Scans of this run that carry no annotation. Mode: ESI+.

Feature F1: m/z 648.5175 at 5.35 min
119.0855=2  133.1035=2  149.1281=2  187.0384=13  188.0374=6  217.0193=4  277.2142=3  337.2733=9  337.2974=2  351.2550=5  351.2657=2  453.3328=14  454.3374=64  491.3748=16  508.3957=4  508.4180=3  517.3966=2  531.4045=22  531.4353=2  548.4320=7  557.4539=1  613.4814=16  630.4653=2  630.5038=7  630.5821=2  631.4870=9  631.5193=4  648.5162=100

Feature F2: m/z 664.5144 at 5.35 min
125.0971=4  253.1385=4  253.1483=2  257.1917=2  263.2347=3  275.1999=13  337.2741=43  349.2374=5  367.2490=28  367.2652=9  461.3680=6  505.3660=8  533.3785=4  547.3965=4  611.4645=9  611.4893=7  615.4949=4  629.4751=100  647.4844=36  664.5140=95

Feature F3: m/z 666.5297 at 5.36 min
67.0582=2  121.1013=2  133.1022=2  135.1174=2  159.1154=2  163.1507=2  175.1513=2  241.1966=2  243.2103=3  259.2066=2  261.2219=5  277.2152=3  293.2120=19  317.2415=2  335.2602=11  337.2731=36  338.2239=2  339.2903=20  351.2544=10  367.2478=14  437.3690=2  491.3739=73  531.4042=72  548.4286=2  549.4153=2  597.4886=11  613.4797=18  613.5244=2  615.4972=77  631.4943=67  648.5158=9  649.4970=6  666.5268=100

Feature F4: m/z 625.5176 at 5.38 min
116.9690=9  195.0366=87  339.2900=18  431.3524=4  625.5193=100

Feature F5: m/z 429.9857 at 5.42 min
57.0745=3  135.0809=3  137.0961=8  139.0760=3  149.0963=14  159.1171=3  163.1119=25  165.0910=100  166.0956=4  173.0966=3  173.1324=3  175.1112=10  176.0836=3  177.0913=15  187.1120=5  189.1275=4  191.1074=16  201.1269=5  203.1060=4  205.1224=19  215.1424=3  219.1374=13  233.1541=6  247.1685=5  261.1843=4  275.1978=3  289.2177=5  303.2303=6  317.2475=5  331.2667=3  359.2927=4  373.3076=5  401.3414=10  411.3629=10  428.0080=3  428.0365=3

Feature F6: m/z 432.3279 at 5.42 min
57.0747=4  137.0589=6  138.0675=12  151.0751=23  152.0791=12  161.0605=4  165.0555=7  165.0905=11  166.0621=55  166.0938=10  167.0700=100  168.0736=38  175.0732=5  177.0921=4  178.0953=4  179.0717=6  179.1067=4  181.0877=4  189.0915=7  190.0954=5  193.0864=10  194.0886=8  203.1064=4  204.1094=5  207.1019=15  208.1046=10  218.1247=4  221.1156=8  222.1208=5  232.1425=4  235.1362=4  236.1371=4  306.2118=3  386.3540=6  404.3586=10  414.3437=19

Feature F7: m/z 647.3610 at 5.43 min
187.0387=10  217.0120=4  217.0268=9  453.3358=100  453.3694=4  453.3844=6  647.3601=44

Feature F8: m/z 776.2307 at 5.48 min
73.0489=2  147.0656=3  149.0448=2  207.0326=4  221.0844=2  223.0634=12  266.9993=13  281.0516=32  297.0825=13  299.0623=2  341.0184=28  355.0707=73  359.0276=2  371.1021=76  389.1125=5  415.0366=6  429.0889=40  445.1206=45  503.1074=28  519.1382=11  725.1624=2  741.1960=29  776.2332=100

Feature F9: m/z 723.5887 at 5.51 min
131.0851=1  169.1008=1  184.0731=32  184.0990=2  185.0805=9  186.0787=2  186.0937=1  278.2227=1  360.2644=2  365.2691=2  477.3016=2  540.4732=4  663.4630=1  664.4610=9  723.5859=100

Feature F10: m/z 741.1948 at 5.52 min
125.0009=8  147.0651=3  149.0492=2  184.0737=100  221.0811=4  281.0546=20  299.0598=3  341.0135=9  355.0697=14  415.0447=2  429.0842=6  450.3035=4  468.3329=4  502.3420=10  503.1066=32  547.4661=6  558.4821=5  682.4792=4  730.5229=17  741.2028=9

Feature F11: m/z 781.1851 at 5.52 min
124.9995=2  184.0741=25  223.0671=1  282.0552=2  283.0487=2  284.0552=2  285.0481=1  342.0175=2  343.0226=1  344.0285=2  355.0706=1  356.0738=2  357.0670=4  358.0649=3  359.0620=2  360.0715=3  371.1009=2  372.1061=3  373.0983=6  374.0968=4  375.1024=3  376.0948=2  431.1039=1  432.0902=3  447.1182=3  448.1154=1  448.1312=1  449.1114=3  450.1218=2  506.0957=2  508.0997=1  526.3246=1  746.1841=1  746.2075=4  754.5414=3  781.1916=100

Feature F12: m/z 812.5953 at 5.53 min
184.0733=15  339.2871=6  340.2948=5  341.2980=3  552.5085=6  625.5217=21  626.5232=28  627.5248=100  754.5367=68  794.5880=7  795.5425=3

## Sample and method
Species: Rattus norvegicus
Method: QTOF positive mode
Material: mammary gland fat pad
Title: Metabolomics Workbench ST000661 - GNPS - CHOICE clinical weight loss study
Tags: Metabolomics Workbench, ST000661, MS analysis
